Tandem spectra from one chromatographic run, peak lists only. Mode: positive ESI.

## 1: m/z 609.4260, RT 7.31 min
Product m/z	99.044	133.085	221.141	283.263	284.266	285.267	598.403	598.903	600.374	606.414	606.914	607.414	607.706	607.918
I(rel)	60	159	64	999	208	131	153	91	114	473	704	394	64	111

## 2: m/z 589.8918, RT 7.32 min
Product m/z	283.263	284.266	463.247	578.369	578.871	583.368	586.351	586.477	586.877	587.378	587.488	587.877	588.053	588.384
I(rel)	914	268	84	116	191	156	74	193	856	999	86	555	72	170

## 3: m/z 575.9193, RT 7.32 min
Product m/z	111.044	133.087	283.263	284.265	285.267	311.294	312.298	315.685	437.234	568.373	573.359	573.949	574.041	574.373
I(rel)	83	123	999	256	83	107	64	64	72	79	77	66	151	83

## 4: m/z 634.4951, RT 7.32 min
Product m/z	107.090	133.086	177.112	199.090	203.998	265.168	283.262	284.264	311.293	312.298	624.401	625.393	630.943	632.921
I(rel)	106	196	135	130	110	118	999	257	481	208	135	135	175	359

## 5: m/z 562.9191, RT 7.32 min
Product m/z	99.042	133.087	265.161	283.263	284.266	285.270	331.178	553.876	554.375	554.877	555.375	556.355	556.850	557.345
I(rel)	26	56	26	999	213	51	26	230	128	64	32	121	56	59

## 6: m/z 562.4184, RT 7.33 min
Product m/z	95.086	133.084	283.263	284.267	285.267	337.704	553.872	554.378	554.875	555.375	556.353	556.854
I(rel)	27	70	999	248	37	21	348	152	107	31	179	85

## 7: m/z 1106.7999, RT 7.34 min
Product m/z	99.041	121.069	141.133	281.245	283.262	284.265	336.134	377.170	432.700	471.241	508.293	911.717	922.785	1089.708
I(rel)	33	33	33	38	999	144	39	41	33	70	39	41	35	33

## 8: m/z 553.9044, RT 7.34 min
Product m/z	102.067	107.967	111.044	283.263	284.266	316.190	435.224	471.228	540.493	545.352	546.357	550.832	551.839	552.047
I(rel)	54	54	54	999	250	57	61	72	57	94	63	109	65	61

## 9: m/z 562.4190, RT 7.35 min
Product m/z	99.043	133.083	239.245	283.263	284.268	285.269	347.169	553.874	554.024	554.374	554.877	555.376	556.351	557.357
I(rel)	48	55	33	999	183	86	62	446	48	228	57	54	231	68

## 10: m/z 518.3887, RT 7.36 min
Product m/z	155.068	177.115	283.263	284.265	285.268	393.213	455.253	501.835	509.848	510.349	510.846	511.357	512.324	512.823
I(rel)	42	34	999	192	34	34	30	46	310	234	206	48	148	87

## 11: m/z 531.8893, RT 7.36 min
Product m/z	111.040	253.141	283.264	284.266	285.269	307.167	360.765	393.215	520.815	523.345	525.993	529.318	529.789	530.301
I(rel)	58	65	999	185	69	60	69	74	88	69	65	83	60	58

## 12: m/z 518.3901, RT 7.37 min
Product m/z	133.086	283.263	284.266	296.159	315.684	391.209	437.257	509.849	510.350	510.851	510.923	512.325	512.828	513.325
I(rel)	58	999	196	30	28	28	26	785	349	146	24	298	130	39

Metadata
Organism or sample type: Homo sapiens
MS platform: maXis
Material: skin swab
Title: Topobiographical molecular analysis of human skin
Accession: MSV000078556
